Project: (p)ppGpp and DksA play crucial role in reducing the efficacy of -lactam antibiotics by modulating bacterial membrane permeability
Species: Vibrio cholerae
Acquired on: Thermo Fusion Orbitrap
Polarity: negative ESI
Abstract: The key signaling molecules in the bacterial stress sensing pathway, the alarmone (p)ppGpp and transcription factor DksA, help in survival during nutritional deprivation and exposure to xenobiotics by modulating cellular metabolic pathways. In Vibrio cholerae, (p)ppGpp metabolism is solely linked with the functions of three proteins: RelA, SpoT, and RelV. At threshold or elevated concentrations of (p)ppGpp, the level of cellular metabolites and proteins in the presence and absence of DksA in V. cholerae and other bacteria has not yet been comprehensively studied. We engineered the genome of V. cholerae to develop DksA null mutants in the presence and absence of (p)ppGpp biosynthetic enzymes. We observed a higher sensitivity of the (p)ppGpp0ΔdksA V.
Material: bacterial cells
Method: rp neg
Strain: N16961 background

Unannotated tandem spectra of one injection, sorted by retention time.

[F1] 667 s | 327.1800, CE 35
183.0120,12 184.0153,14 185.0078,51 185.0166,8 186.0163,4 200.0310,1 241.0701,1 242.9859,1
327.1810,100

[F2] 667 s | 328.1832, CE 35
68.9950,1 112.9850,1 171.9994,2 183.0111,2 184.0143,3 185.0079,26 185.0163,6 186.0105,17
187.0184,2 328.1823,100

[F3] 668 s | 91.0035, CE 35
59.0386,85 63.5115,100 65.5807,91 76.6637,92

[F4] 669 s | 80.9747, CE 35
54.1913,91 58.8465,88 61.4826,85 67.1289,100

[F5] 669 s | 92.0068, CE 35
55.6827,79 59.2948,88 63.1361,87 71.5501,100 72.1230,99 74.2176,92

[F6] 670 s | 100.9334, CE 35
52.7849,75 53.2948,80 59.1149,76 60.9589,93 61.3327,81 75.6225,89 78.9934,83 95.0095,100

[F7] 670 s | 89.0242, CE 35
52.5285,13 52.7004,13 59.2664,14 62.3580,15 63.7477,13 68.7854,16 69.8406,16 89.0242,100

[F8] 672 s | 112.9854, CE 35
68.9955,100

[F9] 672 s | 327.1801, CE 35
171.9997,1 183.0119,9 184.0149,11 185.0078,36 185.0166,6 186.0158,11 186.0245,2 199.0233,2
242.9862,2 327.1809,100

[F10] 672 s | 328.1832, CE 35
185.0076,25 185.0158,4 186.0099,14 187.0185,4 214.2410,2 328.1824,100

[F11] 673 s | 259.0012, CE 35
55.9416,11 93.9902,13 102.9483,19 154.9922,100 174.9984,58 223.1908,11

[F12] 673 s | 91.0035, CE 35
54.4812,90 55.1103,84 59.0893,76 60.7744,85 63.1467,98 71.4834,92 80.3773,100

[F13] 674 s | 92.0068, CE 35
52.1649,90 64.2899,96 67.7282,91 68.4123,100

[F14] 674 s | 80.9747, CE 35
50.4785,96 51.5492,100 56.6736,96 70.5214,93 77.4698,93

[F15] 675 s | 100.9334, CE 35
51.9698,100 56.6514,89 62.5222,91 78.3690,93 81.3844,82 94.4110,86

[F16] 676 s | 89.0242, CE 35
52.0449,17 56.0174,14 71.0379,14 89.0242,100

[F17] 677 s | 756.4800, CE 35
140.0118,2 253.2172,100 255.2328,37 281.2488,3 452.2782,2 688.4921,46 756.4796,3

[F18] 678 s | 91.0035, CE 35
72.0138,88 72.0692,98 80.0509,84 83.9542,100

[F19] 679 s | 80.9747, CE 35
51.0352,83 61.5417,90 65.7769,76 66.2346,83 66.6864,100 72.8568,82 74.6989,78

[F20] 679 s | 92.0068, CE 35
51.9519,100 63.0170,95 77.9836,90 89.0008,97

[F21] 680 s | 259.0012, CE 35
52.0637,11 154.9924,100 174.9988,62

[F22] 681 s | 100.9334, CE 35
57.0342,100 73.0209,84 89.9094,88 90.0582,99

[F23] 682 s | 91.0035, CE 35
52.8380,90 80.2744,91 82.2510,100

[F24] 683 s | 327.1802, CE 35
71.9655,2 183.0115,12 184.0154,15 185.0078,54 185.0169,9 186.0157,7 215.1626,3 242.9864,17
304.9359,2 327.1807,100

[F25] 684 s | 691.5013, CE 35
78.9588,10 140.0115,9 227.2010,9 253.2172,72 254.2206,100 255.2218,35 255.2329,65 256.2371,60
257.2390,22 691.5034,50

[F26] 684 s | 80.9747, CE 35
50.1322,86 65.9382,100

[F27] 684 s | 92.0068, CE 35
50.4929,76 53.1788,100 58.5052,76 58.8649,72 59.6498,75 62.8129,78 77.3462,82

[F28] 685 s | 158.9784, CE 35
68.9953,19 90.5282,7 94.3724,8 97.8121,7 102.9884,100 111.5043,8 115.2499,7 126.5348,8
130.9831,51 140.2036,8

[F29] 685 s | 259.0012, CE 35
86.9014,12 154.9922,100 159.1525,11 174.9986,49 177.9437,9

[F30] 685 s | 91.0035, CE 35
53.9056,100 66.4604,96 68.5426,97 68.9110,100 77.3046,94 82.2702,96

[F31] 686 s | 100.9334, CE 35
54.6108,85 56.5453,91 85.0925,95 85.9613,100 97.0867,77

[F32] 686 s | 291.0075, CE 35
54.0354,13 116.9954,29 128.8431,13 166.9920,42 186.9985,100 207.0048,39

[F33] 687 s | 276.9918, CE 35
61.0292,8 77.0045,7 129.9854,7 192.9891,100 202.9754,8

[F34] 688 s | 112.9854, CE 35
68.9955,100 112.9853,2

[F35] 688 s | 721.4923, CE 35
78.9588,7 152.9955,17 153.9989,4 171.0059,6 253.2172,89 254.2206,88 255.2344,62 256.2362,35
257.2393,12 721.4946,100

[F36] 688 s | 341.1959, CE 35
172.0000,2 183.0120,13 184.0155,15 185.0078,53 185.0169,9 186.0164,2 216.9893,5 236.9957,4
341.1982,100

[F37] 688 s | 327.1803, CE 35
53.9777,3 123.0498,3 183.0118,11 184.0151,10 185.0078,47 185.0162,7 186.0155,5 203.8076,3
242.9866,17 327.1809,100

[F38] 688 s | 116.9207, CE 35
73.0290,8 99.9255,100 100.9255,7 107.9656,3

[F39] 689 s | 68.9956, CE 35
55.6290,89 56.2616,87 56.5330,92 57.4100,81 63.5332,85 66.7291,100

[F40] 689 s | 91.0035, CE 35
71.1433,95 82.4717,100

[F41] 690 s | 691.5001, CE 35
78.9586,6 227.2012,6 253.2173,74 254.2207,100 255.2233,41 255.2342,26 256.2379,40 257.2392,19
339.1999,7 691.5022,47

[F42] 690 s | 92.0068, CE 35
51.6128,79 52.2628,85 52.5397,82 56.0155,81 58.1403,76 60.5456,79 67.8172,85 84.1178,100

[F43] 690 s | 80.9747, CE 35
50.2585,100 77.4138,97

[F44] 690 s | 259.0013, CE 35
71.9490,13 154.9922,100 159.8099,15 174.9988,82 180.7966,13 228.2886,14

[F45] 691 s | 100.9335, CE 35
55.2206,82 63.8698,100 64.1028,88 64.8419,71 65.9065,74 76.7618,68 88.6241,80 97.6291,70

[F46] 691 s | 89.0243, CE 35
50.6674,15 52.5135,16 54.5589,18 82.2654,15 86.0554,18 89.0242,100

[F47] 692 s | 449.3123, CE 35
61.0996,52 69.3226,68 79.1878,54 79.5821,57 101.8771,66 149.9969,100 188.7159,63 372.5809,60

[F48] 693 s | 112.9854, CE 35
68.9955,100

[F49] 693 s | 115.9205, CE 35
53.1354,5 55.1023,6 57.3263,5 73.5468,4 76.4550,6 94.8104,5 99.9255,100 115.9205,83

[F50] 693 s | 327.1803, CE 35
75.8910,5 106.9669,4 112.1500,3 183.0118,6 184.0149,12 185.0078,47 185.0162,7 186.0150,6
242.9860,24 327.1808,100

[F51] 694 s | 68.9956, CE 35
52.0762,78 52.1779,75 54.2425,78 56.6575,78 57.0592,75 57.1177,77 58.9298,100 60.1890,73
62.8518,92 63.4219,74

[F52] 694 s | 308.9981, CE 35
58.9736,8 61.0463,7 96.9597,31 111.0986,7 151.8634,8 154.9922,10 164.1541,8 204.9891,100
224.9949,29 249.7569,8

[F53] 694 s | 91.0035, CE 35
50.2423,84 51.1792,99 60.7316,92 67.8470,100 86.0593,93

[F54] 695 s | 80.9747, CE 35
54.8202,83 55.8873,71 65.2912,80 70.3811,100

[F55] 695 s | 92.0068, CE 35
51.0165,83 51.7118,84 62.4276,78 78.0798,82 80.9111,100

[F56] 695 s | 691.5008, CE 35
140.0113,8 227.2018,7 253.2173,71 254.2206,100 255.2234,39 255.2343,21 256.2255,7 256.2375,36
257.2391,18 691.5023,49

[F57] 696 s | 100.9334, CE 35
51.4329,100 52.9231,66 54.0409,69 63.7326,74 72.8929,69 89.2726,57 91.4580,76

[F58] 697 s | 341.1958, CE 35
183.0117,10 184.0150,9 185.0078,34 185.0166,5 186.0155,9 199.0230,1 216.9892,9 236.9956,7
257.0015,1 341.1970,100

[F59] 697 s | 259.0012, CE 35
95.0215,8 151.8606,9 154.9922,100 158.0504,9 159.1376,10 162.0528,9 174.9988,55 233.1178,11

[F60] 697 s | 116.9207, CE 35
53.0504,2 73.0291,5 99.9255,100 100.9254,7

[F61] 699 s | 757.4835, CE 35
78.9586,3 140.0112,5 196.0379,4 253.2172,100 254.2206,55 255.2328,37 256.2363,19 688.4905,8
689.4960,56 757.4821,5

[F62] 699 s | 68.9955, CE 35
58.6107,88 59.7435,100

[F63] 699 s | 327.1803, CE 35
94.1251,5 132.8383,4 183.0116,14 184.0150,16 185.0077,43 185.0161,8 191.2227,4 222.2058,5
242.9864,33 327.1808,100

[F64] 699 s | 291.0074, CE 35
61.0290,12 78.1098,12 116.9955,59 137.8216,11 150.0070,15 150.0140,16 166.9923,75 186.9988,100
207.0045,37 286.1583,14

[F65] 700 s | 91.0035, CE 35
66.5632,89 70.5125,100 77.8610,99

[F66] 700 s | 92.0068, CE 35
55.2321,100 66.9488,93 69.0258,91 75.4937,93

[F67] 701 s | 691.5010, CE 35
227.2012,9 253.2172,80 254.2206,100 255.2234,41 255.2343,24 256.2249,11 256.2379,38 257.2390,20
258.2418,9 691.5023,55

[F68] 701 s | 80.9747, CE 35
50.9171,90 52.0439,89 56.8963,98 57.9536,100 65.9226,84 67.0294,81 69.0494,85 69.9972,95
73.0084,85 76.8775,87

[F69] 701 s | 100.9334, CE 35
51.3925,89 52.6347,100 53.7100,84 71.2071,98 89.5035,89

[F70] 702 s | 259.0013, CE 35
97.0728,9 154.9921,100 174.9983,54 202.1654,10

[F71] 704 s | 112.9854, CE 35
68.9955,100

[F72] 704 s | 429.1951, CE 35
53.9973,5 99.9252,5 100.9334,100 105.1122,5 116.9279,8 154.9436,4 172.0191,4 172.9543,5
208.9386,5 429.1949,12

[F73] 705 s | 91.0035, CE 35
56.9602,94 59.3093,100 62.2039,96 63.2588,96

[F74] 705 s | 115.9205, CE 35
53.6835,3 59.5959,4 71.4865,4 77.7512,3 99.9255,100 103.2524,4 115.9204,75

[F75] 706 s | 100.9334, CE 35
56.4899,92 61.8198,84 75.3036,100 80.5019,93

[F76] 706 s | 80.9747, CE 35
53.1168,100 61.1530,94 79.0386,91

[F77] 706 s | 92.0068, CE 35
52.4930,95 55.7912,89 62.8493,83 67.1960,100 70.8077,95 77.8053,93 78.6472,100

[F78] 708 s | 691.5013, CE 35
78.9587,8 140.0114,10 227.2013,15 253.2173,96 254.2207,100 255.2224,34 255.2335,42 256.2378,50
257.2391,23 691.5032,55

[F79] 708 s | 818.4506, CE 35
78.9587,17 164.9267,18 196.0379,23 253.2171,88 255.2330,35 375.1623,19 383.1765,27 534.2152,22
536.2299,33 818.4500,100

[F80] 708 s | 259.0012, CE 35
58.8959,13 61.9879,16 70.0026,15 102.9486,22 146.9606,30 154.9924,100 174.9557,19 174.9987,86
243.7729,15

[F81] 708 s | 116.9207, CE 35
58.9631,2 65.0070,2 73.0291,6 99.9255,100 100.9255,6

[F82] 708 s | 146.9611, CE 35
61.9881,100

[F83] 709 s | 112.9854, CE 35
68.9955,100

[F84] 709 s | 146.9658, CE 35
61.9881,100

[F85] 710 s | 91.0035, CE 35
59.4879,92 60.7885,91 65.2115,92 81.4076,100

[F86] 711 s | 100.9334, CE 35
50.2467,100 54.2567,97 61.4138,92 64.0774,100 73.4333,91

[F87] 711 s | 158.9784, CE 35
51.9475,4 68.9953,15 86.9934,6 93.8966,3 102.9884,100 117.0035,4 127.0326,4 130.9833,67
131.0658,4 151.0119,4

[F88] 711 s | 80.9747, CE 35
54.1896,96 55.5059,86 58.3438,96 58.9848,75 59.5898,90 60.3841,81 61.9263,100 76.0634,89

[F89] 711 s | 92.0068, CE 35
50.7674,99 54.6508,100 58.8211,84 58.9185,95 86.7740,83

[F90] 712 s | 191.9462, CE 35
54.8678,3 55.7183,4 61.9881,100 64.4613,4 85.4349,4 110.2208,3 163.9508,8 173.5416,13
177.6679,4

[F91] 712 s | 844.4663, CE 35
164.9267,20 196.0380,28 253.2173,83 281.2485,25 298.0008,17 383.1747,22 401.1774,26 534.2162,21
562.2455,28 844.4653,100

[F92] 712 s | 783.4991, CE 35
78.9586,3 140.0114,4 149.9988,3 253.2173,100 254.2207,47 281.2487,34 282.2520,24 714.5068,10
715.5117,47 716.5239,4

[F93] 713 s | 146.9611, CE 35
61.9881,100

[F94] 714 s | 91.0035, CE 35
50.8580,87 51.9245,89 53.7871,80 59.0157,90 60.8123,83 69.5577,100 77.1018,81

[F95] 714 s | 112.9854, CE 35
68.9955,100

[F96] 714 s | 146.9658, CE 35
61.9881,100

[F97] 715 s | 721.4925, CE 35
78.9589,10 152.9957,18 171.0061,5 253.2172,100 254.2206,88 255.2343,82 256.2362,35 257.2391,10
391.2238,2 721.4946,90

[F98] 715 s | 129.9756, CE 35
61.9881,100

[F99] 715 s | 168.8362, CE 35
58.0584,9 61.9878,11 62.0187,8 145.0383,10 149.9343,13 149.9873,12 150.0010,13 150.0932,9
157.0539,9 168.8360,100

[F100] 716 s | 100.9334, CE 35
59.1304,94 67.2177,95 79.3347,92 96.1384,100
